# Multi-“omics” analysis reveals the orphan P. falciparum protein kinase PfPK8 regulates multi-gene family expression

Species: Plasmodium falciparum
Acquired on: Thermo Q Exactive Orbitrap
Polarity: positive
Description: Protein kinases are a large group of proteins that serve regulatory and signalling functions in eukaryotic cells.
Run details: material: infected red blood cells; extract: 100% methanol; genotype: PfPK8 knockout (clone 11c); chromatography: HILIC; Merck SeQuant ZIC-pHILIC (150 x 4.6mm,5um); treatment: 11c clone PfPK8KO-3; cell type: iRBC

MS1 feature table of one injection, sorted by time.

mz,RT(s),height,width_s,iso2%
200.201,404,3.1e5,61,-
951.819,404,2.8e5,43,-
949.803,404,2.7e5,16,-
97.422,404,2.4e5,6,-
87.847,404,2.1e5,11,-
187.126,404,1.6e5,9,-
952.829,405,3.4e5,47,-
789.554,405,3.1e5,47,-
887.788,405,2.4e5,13,-
822.753,406,1.0e6,82,-
926.814,406,9.8e5,90,-
87.735,406,6.2e5,12,-
889.804,406,3.6e5,16,-
168.123,406,2.4e5,11,-
944.767,406,1.3e5,11,-
90.520,406,1.2e5,36,-
784.518,406,1.1e5,7,-
864.800,407,4.2e5,70,-
929.832,407,1.1e5,12,-
97.309,408,1.5e5,36,-
96.974,409,1.7e5,9,-
754.536,409,1.6e5,10,-
835.757,409,1.4e5,13,-
892.821,409,1.3e5,17,-
90.744,409,1.1e5,25,-
177.091,410,2.4e5,22,-
97.198,411,2.0e5,6,-
86.066,411,1.7e5,8,-
894.753,412,7.3e5,97,-
950.815,412,5.3e5,71,-
912.796,412,2.5e5,8,-
97.422,412,2.4e5,12,-
788.770,412,2.2e5,24,-
99.865,412,2.0e5,7,-
761.736,412,2.0e5,10,-
798.599,412,1.9e5,4,-
797.587,412,1.7e5,10,-
914.808,412,1.6e5,29,-
100.088,412,1.2e5,48,-
798.538,413,1.5e5,4,-
